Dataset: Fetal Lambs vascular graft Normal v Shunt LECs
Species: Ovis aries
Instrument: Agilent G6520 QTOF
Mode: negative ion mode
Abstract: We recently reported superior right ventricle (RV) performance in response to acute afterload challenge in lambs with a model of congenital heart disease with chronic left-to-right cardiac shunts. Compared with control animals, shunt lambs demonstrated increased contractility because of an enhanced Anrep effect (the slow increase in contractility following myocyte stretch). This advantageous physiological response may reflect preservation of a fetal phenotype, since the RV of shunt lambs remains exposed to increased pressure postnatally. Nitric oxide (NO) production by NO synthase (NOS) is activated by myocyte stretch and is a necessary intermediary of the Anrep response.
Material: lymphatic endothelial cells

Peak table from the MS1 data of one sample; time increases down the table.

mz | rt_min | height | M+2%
250.834 | 7.59 | 1.6e3 | -
886.356 | 7.61 | 2.0e3 | -
857.375 | 7.61 | 1.6e3 | -
1126.188 | 7.61 | 1.4e3 | -
1082.246 | 7.61 | 1.4e3 | -
945.312 | 7.61 | 1.4e3 | -
531.714 | 7.63 | 1.5e3 | -
1066.222 | 7.63 | 1.3e3 | -
218.923 | 7.66 | 2.0e3 | -
1055.252 | 7.69 | 2.3e3 | -
412.817 | 7.69 | 2.0e3 | -
705.487 | 7.69 | 1.6e3 | -
256.898 | 7.71 | 2.1e3 | -
216.925 | 7.71 | 1.9e3 | -
1025.267 | 7.71 | 1.7e3 | -
339.200 | 7.71 | 1.4e3 | -
770.438 | 7.71 | 1.3e3 | -
1061.233 | 7.73 | 2.0e3 | 49
278.945 | 7.74 | 1.7e3 | -
220.921 | 7.74 | 1.4e3 | -
897.901 | 7.74 | 1.3e3 | -
183.963 | 7.76 | 2.4e3 | -
967.817 | 7.76 | 1.7e3 | -
143.107 | 7.76 | 1.7e3 | -
906.504 | 7.76 | 1.5e3 | -
1106.860 | 7.78 | 1.3e3 | -
414.810 | 7.79 | 2.7e3 | -
828.391 | 7.79 | 1.4e3 | -
192.066 | 7.81 | 2.3e3 | -
938.326 | 7.81 | 2.1e3 | -
964.322 | 7.81 | 1.3e3 | -
1117.215 | 7.83 | 3.7e3 | -
1001.278 | 7.83 | 3.1e3 | -
1031.979 | 7.83 | 3.0e3 | -
276.948 | 7.83 | 2.2e3 | -
881.450 | 7.84 | 4.1e3 | -
879.428 | 7.84 | 2.1e3 | -
242.965 | 7.84 | 2.0e3 | -
416.806 | 7.84 | 1.7e3 | -
256.897 | 7.86 | 2.2e3 | -
733.481 | 7.86 | 1.4e3 | -
968.998 | 7.88 | 2.0e3 | -
589.668 | 7.88 | 2.0e3 | -
593.671 | 7.88 | 1.5e3 | -
880.365 | 7.89 | 3.5e3 | -
763.450 | 7.89 | 3.0e3 | -
1114.201 | 7.89 | 2.8e3 | -
821.408 | 7.89 | 2.4e3 | -
879.458 | 7.89 | 2.4e3 | -
879.363 | 7.89 | 2.1e3 | -
126.004 | 7.91 | 1.3e3 | -
1016.986 | 7.93 | 4.0e3 | -
1056.241 | 7.94 | 3.1e3 | -
242.968 | 7.94 | 1.6e3 | -
866.989 | 7.94 | 1.5e3 | -
1172.166 | 7.96 | 1.5e3 | -
277.197 | 7.96 | 1.3e3 | -
311.169 | 7.98 | 2.1e3 | -
390.710 | 7.98 | 2.0e3 | -
788.437 | 7.98 | 1.7e3 | -
994.031 | 7.98 | 1.4e3 | -
1008.014 | 7.99 | 2.3e3 | -
1177.167 | 7.99 | 1.7e3 | -
300.992 | 7.99 | 1.4e3 | -
1144.842 | 7.99 | 1.4e3 | -
1005.995 | 7.99 | 1.3e3 | -
171.137 | 7.99 | 1.3e3 | -
1036.053 | 7.99 | 1.3e3 | -
417.803 | 8.01 | 1.4e3 | -
357.838 | 8.03 | 2.8e3 | -
1003.266 | 8.03 | 1.9e3 | -
906.501 | 8.03 | 1.4e3 | -
885.421 | 8.04 | 3.3e3 | -
359.845 | 8.04 | 1.6e3 | -
325.185 | 8.06 | 2.4e3 | -
591.667 | 8.06 | 2.1e3 | -
474.833 | 8.06 | 1.8e3 | -
390.715 | 8.06 | 1.7e3 | -
782.996 | 8.06 | 1.3e3 | -
291.199 | 8.08 | 2.3e3 | -
305.217 | 8.08 | 2.2e3 | -
1017.983 | 8.08 | 1.7e3 | -
256.236 | 8.08 | 1.4e3 | -
1088.876 | 8.08 | 1.3e3 | -
1142.190 | 8.09 | 3.0e3 | -
388.826 | 8.09 | 1.4e3 | -
1115.218 | 8.11 | 3.5e3 | -
254.900 | 8.11 | 3.0e3 | -
649.619 | 8.11 | 2.5e3 | -
256.900 | 8.11 | 1.9e3 | -
883.449 | 8.13 | 4.3e3 | -
137.039 | 8.13 | 2.2e3 | -
709.582 | 8.13 | 1.6e3 | -
865.999 | 8.13 | 1.4e3 | -
821.419 | 8.14 | 2.5e3 | -
769.446 | 8.16 | 1.7e3 | -
282.252 | 8.18 | 2.3e3 | -
280.236 | 8.18 | 1.5e3 | -
1176.169 | 8.19 | 2.1e3 | -
733.472 | 8.19 | 1.6e3 | -
705.578 | 8.19 | 1.4e3 | -
1032.982 | 8.19 | 1.3e3 | -
1062.222 | 8.19 | 1.3e3 | -
252.902 | 8.21 | 2.8e3 | -
788.445 | 8.21 | 1.7e3 | -
390.713 | 8.21 | 1.6e3 | -
1117.214 | 8.23 | 3.6e3 | -
997.014 | 8.23 | 2.3e3 | -
707.580 | 8.23 | 1.9e3 | -
938.331 | 8.23 | 1.8e3 | -
201.113 | 8.23 | 1.7e3 | -
390.826 | 8.23 | 1.5e3 | -
438.855 | 8.23 | 1.4e3 | -
1113.237 | 8.24 | 1.9e3 | -
964.316 | 8.24 | 1.5e3 | -
283.264 | 8.26 | 4.2e3 | -
1115.199 | 8.26 | 3.1e3 | -
887.432 | 8.26 | 2.0e3 | -
1082.260 | 8.28 | 1.4e3 | -
186.916 | 8.28 | 1.4e3 | -
1176.160 | 8.29 | 2.5e3 | -
647.619 | 8.29 | 2.0e3 | -
319.231 | 8.29 | 1.8e3 | -
767.532 | 8.29 | 1.6e3 | -
121.044 | 8.33 | 3.8e3 | -
820.404 | 8.33 | 1.4e3 | -
415.800 | 8.34 | 2.0e3 | -
882.997 | 8.38 | 2.3e3 | -
857.976 | 8.38 | 2.2e3 | -
709.573 | 8.38 | 1.4e3 | -
1119.202 | 8.39 | 2.6e3 | -
964.324 | 8.39 | 1.4e3 | -
388.827 | 8.39 | 1.3e3 | -
280.238 | 8.41 | 1.4e3 | -
645.537 | 8.41 | 1.4e3 | -
1142.328 | 8.41 | 1.3e3 | -
1106.876 | 8.46 | 1.4e3 | -
256.897 | 8.48 | 2.3e3 | -
291.200 | 8.48 | 2.1e3 | -
879.365 | 8.48 | 2.0e3 | -
732.473 | 8.49 | 4.0e3 | -
1082.282 | 8.49 | 1.4e3 | -
1141.188 | 8.53 | 1.4e3 | -
1078.389 | 8.53 | 1.3e3 | -
866.002 | 8.53 | 1.3e3 | -
788.440 | 8.54 | 1.9e3 | -
187.004 | 8.54 | 1.3e3 | -
186.913 | 8.56 | 1.5e3 | -
390.823 | 8.56 | 1.4e3 | -
984.994 | 8.58 | 2.5e3 | -
390.714 | 8.58 | 1.5e3 | -
1055.243 | 8.59 | 3.0e3 | -
205.018 | 8.61 | 2.0e3 | -
1066.889 | 8.61 | 1.4e3 | -
945.312 | 8.61 | 1.4e3 | -
884.004 | 8.61 | 1.3e3 | -
171.137 | 8.61 | 1.3e3 | -
906.502 | 8.63 | 2.0e3 | -
967.818 | 8.63 | 1.7e3 | -
966.814 | 8.63 | 1.5e3 | -
388.820 | 8.63 | 1.4e3 | -
1120.188 | 8.64 | 1.9e3 | -
1066.219 | 8.64 | 1.4e3 | -
938.329 | 8.66 | 2.5e3 | -
1140.299 | 8.66 | 1.6e3 | -
1105.540 | 8.66 | 1.5e3 | -
1085.544 | 8.66 | 1.5e3 | -
1068.222 | 8.68 | 1.6e3 | -
879.377 | 8.69 | 2.2e3 | -
1025.265 | 8.71 | 2.0e3 | -
214.836 | 8.71 | 1.9e3 | -
730.626 | 8.71 | 1.7e3 | -
645.532 | 8.71 | 1.6e3 | -
250.838 | 8.71 | 1.3e3 | -
590.570 | 8.73 | 2.4e3 | -
857.373 | 8.73 | 2.2e3 | -
388.825 | 8.73 | 1.7e3 | -
964.320 | 8.73 | 1.4e3 | -
1171.185 | 8.73 | 1.3e3 | -
325.185 | 8.74 | 2.0e3 | -
788.447 | 8.74 | 1.9e3 | -
1054.260 | 8.74 | 1.7e3 | -
969.816 | 8.74 | 1.4e3 | -
788.436 | 8.76 | 2.0e3 | -
390.709 | 8.76 | 1.7e3 | -
1178.148 | 8.76 | 1.7e3 | -
706.488 | 8.78 | 2.5e3 | -
828.395 | 8.78 | 1.9e3 | -
248.838 | 8.78 | 1.3e3 | -
996.289 | 8.79 | 2.3e3 | -
187.990 | 8.79 | 2.1e3 | -
962.466 | 8.79 | 1.5e3 | -
1082.292 | 8.79 | 1.5e3 | -
708.485 | 8.81 | 2.4e3 | -
968.811 | 8.81 | 1.6e3 | -
733.544 | 8.81 | 1.4e3 | -
906.346 | 8.81 | 1.4e3 | -
799.417 | 8.83 | 1.8e3 | -
1124.190 | 8.84 | 1.7e3 | -
994.346 | 8.84 | 1.3e3 | -
789.468 | 8.86 | 4.0e3 | -
786.593 | 8.86 | 2.0e3 | -
1083.254 | 8.86 | 1.9e3 | -
1025.279 | 8.86 | 1.8e3 | -
995.323 | 8.86 | 1.4e3 | -
1105.555 | 8.86 | 1.4e3 | -
733.467 | 8.88 | 2.1e3 | -
1105.543 | 8.88 | 1.5e3 | -
1066.893 | 8.88 | 1.4e3 | -
320.931 | 8.88 | 1.4e3 | -
967.302 | 8.89 | 3.7e3 | -
909.349 | 8.89 | 3.2e3 | -
612.724 | 8.89 | 2.0e3 | -
848.385 | 8.89 | 1.9e3 | -
588.568 | 8.89 | 1.3e3 | -
438.850 | 8.91 | 1.8e3 | -
1138.340 | 8.93 | 2.2e3 | -
1082.304 | 8.93 | 1.9e3 | -
260.979 | 8.93 | 1.8e3 | -
672.515 | 8.93 | 1.5e3 | -
278.944 | 8.93 | 1.5e3 | -
900.520 | 8.93 | 1.4e3 | -
378.894 | 8.93 | 1.4e3 | -
1141.228 | 8.93 | 1.3e3 | -
1076.392 | 8.93 | 1.3e3 | -
906.485 | 8.94 | 2.7e3 | -
730.634 | 8.94 | 2.0e3 | -
434.857 | 8.94 | 1.9e3 | -
790.581 | 8.94 | 1.7e3 | -
1068.229 | 8.94 | 1.5e3 | -
1198.214 | 8.94 | 1.5e3 | -
1173.170 | 8.96 | 2.7e3 | -
614.720 | 8.96 | 1.5e3 | -
248.836 | 8.96 | 1.3e3 | -
436.853 | 8.98 | 3.0e3 | -
554.765 | 8.98 | 2.3e3 | -
908.496 | 8.98 | 1.8e3 | -
670.682 | 8.98 | 1.8e3 | -
672.675 | 8.98 | 1.4e3 | -
1053.303 | 8.98 | 1.4e3 | -
390.823 | 8.98 | 1.3e3 | -
196.876 | 8.98 | 1.3e3 | -
205.018 | 8.99 | 2.5e3 | -
1078.386 | 8.99 | 1.8e3 | -
726.643 | 8.99 | 1.7e3 | -
732.625 | 8.99 | 1.6e3 | -
320.935 | 8.99 | 1.5e3 | -
887.352 | 8.99 | 1.4e3 | -
1199.188 | 8.99 | 1.3e3 | -
127.051 | 9.01 | 5.0e3 | -
146.066 | 9.01 | 4.1e3 | -
1142.183 | 9.01 | 3.7e3 | -
552.768 | 9.01 | 2.6e3 | -
902.517 | 9.01 | 2.5e3 | -
1113.220 | 9.01 | 2.2e3 | -
1082.317 | 9.01 | 1.7e3 | -
1124.858 | 9.01 | 1.6e3 | -
1066.218 | 9.01 | 1.4e3 | -
1171.198 | 9.01 | 1.4e3 | -
705.561 | 9.01 | 1.3e3 | -
494.811 | 9.03 | 3.0e3 | -
944.312 | 9.03 | 2.2e3 | -
742.454 | 9.03 | 2.0e3 | -
1080.375 | 9.03 | 1.8e3 | -
1136.348 | 9.03 | 1.8e3 | -
668.686 | 9.03 | 1.6e3 | -
1089.539 | 9.03 | 1.5e3 | -
318.938 | 9.03 | 1.5e3 | -
492.814 | 9.03 | 1.5e3 | -
964.461 | 9.03 | 1.3e3 | -
1062.227 | 9.04 | 1.7e3 | -
216.925 | 9.04 | 1.7e3 | -
496.810 | 9.06 | 2.4e3 | -
610.727 | 9.06 | 1.8e3 | -
967.825 | 9.06 | 1.5e3 | -
731.556 | 9.06 | 1.4e3 | -
1089.208 | 9.08 | 4.3e3 | -
904.512 | 9.08 | 2.7e3 | -
728.641 | 9.08 | 2.3e3 | -
788.590 | 9.08 | 1.9e3 | -
908.504 | 9.08 | 1.6e3 | -
995.323 | 9.08 | 1.5e3 | -
819.480 | 9.08 | 1.3e3 | -
332.750 | 9.09 | 2.2e3 | -
1140.302 | 9.09 | 2.0e3 | -
968.817 | 9.09 | 1.7e3 | -
1124.871 | 9.09 | 1.4e3 | -
508.623 | 9.11 | 4.0e3 | -
1031.249 | 9.11 | 3.8e3 | -
916.331 | 9.11 | 3.3e3 | -
788.436 | 9.13 | 2.0e3 | -
1054.242 | 9.13 | 1.9e3 | -
1104.882 | 9.13 | 1.6e3 | -
556.759 | 9.13 | 1.6e3 | -
1111.271 | 9.13 | 1.4e3 | -
937.348 | 9.13 | 1.3e3 | -
787.470 | 9.14 | 3.1e3 | -
1107.529 | 9.14 | 1.9e3 | -
964.327 | 9.14 | 1.9e3 | -
1140.288 | 9.14 | 1.8e3 | -
1083.249 | 9.14 | 1.6e3 | -
797.421 | 9.16 | 4.0e3 | -
996.303 | 9.16 | 2.5e3 | -
1068.221 | 9.16 | 2.0e3 | -
709.482 | 9.16 | 1.9e3 | -
390.709 | 9.16 | 1.5e3 | -
965.351 | 9.16 | 1.4e3 | -
1171.171 | 9.18 | 1.7e3 | -
1124.202 | 9.18 | 1.6e3 | -
998.278 | 9.19 | 5.0e3 | -
174.828 | 9.19 | 4.6e3 | -
1085.219 | 9.19 | 4.3e3 | -
1002.271 | 9.19 | 3.6e3 | -
1178.144 | 9.19 | 1.8e3 | -
918.327 | 9.19 | 1.4e3 | -
969.825 | 9.19 | 1.3e3 | -
617.551 | 9.21 | 2.8e3 | -
860.368 | 9.21 | 1.3e3 | -
1024.263 | 9.23 | 3.6e3 | -
675.511 | 9.23 | 3.1e3 | -
1120.185 | 9.23 | 2.4e3 | -
652.521 | 9.23 | 1.9e3 | -
684.495 | 9.23 | 1.7e3 | -
176.826 | 9.23 | 1.6e3 | -
682.499 | 9.24 | 4.9e3 | -
885.355 | 9.24 | 3.6e3 | -
707.485 | 9.24 | 2.8e3 | -
966.821 | 9.24 | 1.8e3 | -
1068.887 | 9.24 | 1.8e3 | -
1143.510 | 9.24 | 1.4e3 | -
1112.211 | 9.26 | 1.7e3 | -
937.325 | 9.26 | 1.5e3 | -
1084.889 | 9.26 | 1.4e3 | -
1179.144 | 9.26 | 1.4e3 | -
278.946 | 9.26 | 1.3e3 | -
1085.548 | 9.28 | 2.0e3 | -
568.578 | 9.28 | 2.0e3 | -
1144.842 | 9.28 | 1.8e3 | -
250.835 | 9.28 | 1.5e3 | -
1108.860 | 9.28 | 1.5e3 | -
188.912 | 9.28 | 1.4e3 | -
906.347 | 9.28 | 1.3e3 | -
1147.166 | 9.29 | 4.8e3 | -
1084.224 | 9.29 | 4.7e3 | -
626.536 | 9.29 | 1.7e3 | -
186.913 | 9.29 | 1.7e3 | -
282.251 | 9.29 | 1.5e3 | -
820.426 | 9.29 | 1.5e3 | -
388.830 | 9.29 | 1.4e3 | -
975.288 | 9.29 | 1.4e3 | -
878.364 | 9.29 | 1.3e3 | -
884.356 | 9.31 | 4.9e3 | -
732.472 | 9.31 | 4.6e3 | -
1118.188 | 9.31 | 4.0e3 | -
909.343 | 9.31 | 3.8e3 | -
1176.152 | 9.31 | 3.0e3 | -
1092.201 | 9.31 | 2.5e3 | -
762.448 | 9.31 | 2.3e3 | -
1172.162 | 9.31 | 2.1e3 | -
1088.875 | 9.31 | 1.8e3 | -
672.514 | 9.31 | 1.5e3 | -
1063.227 | 9.31 | 1.3e3 | -
1057.238 | 9.33 | 5.0e3 | -
1059.233 | 9.33 | 4.7e3 | -
1115.197 | 9.33 | 4.3e3 | -
908.348 | 9.33 | 4.1e3 | -
651.523 | 9.33 | 3.4e3 | -
858.372 | 9.33 | 2.7e3 | -
915.333 | 9.33 | 2.6e3 | -
1141.189 | 9.33 | 1.5e3 | -
1186.145 | 9.33 | 1.4e3 | -
450.664 | 9.34 | 2.1e3 | -
968.815 | 9.34 | 1.8e3 | -
945.309 | 9.34 | 1.5e3 | -
740.457 | 9.36 | 4.9e3 | -
624.540 | 9.36 | 4.8e3 | -
855.377 | 9.36 | 4.7e3 | -
941.319 | 9.36 | 4.4e3 | -
791.456 | 9.36 | 4.2e3 | -
939.323 | 9.36 | 3.7e3 | -
646.532 | 9.36 | 3.5e3 | -
1175.153 | 9.36 | 3.2e3 | -
886.353 | 9.36 | 2.7e3 | -
802.410 | 9.36 | 2.5e3 | -
879.368 | 9.36 | 2.5e3 | -
1087.543 | 9.36 | 2.3e3 | -
976.287 | 9.36 | 2.2e3 | -
1177.148 | 9.36 | 2.2e3 | -
592.565 | 9.36 | 1.6e3 | -
785.472 | 9.36 | 1.6e3 | -
1048.906 | 9.36 | 1.4e3 | -
1128.836 | 9.36 | 1.3e3 | -
768.439 | 9.38 | 3.3e3 | -
1055.246 | 9.38 | 3.1e3 | -
827.398 | 9.38 | 2.9e3 | -
1061.230 | 9.38 | 2.8e3 | -
1106.864 | 9.38 | 2.1e3 | -
645.533 | 9.38 | 2.0e3 | -
214.836 | 9.38 | 1.9e3 | -
964.314 | 9.38 | 1.7e3 | -
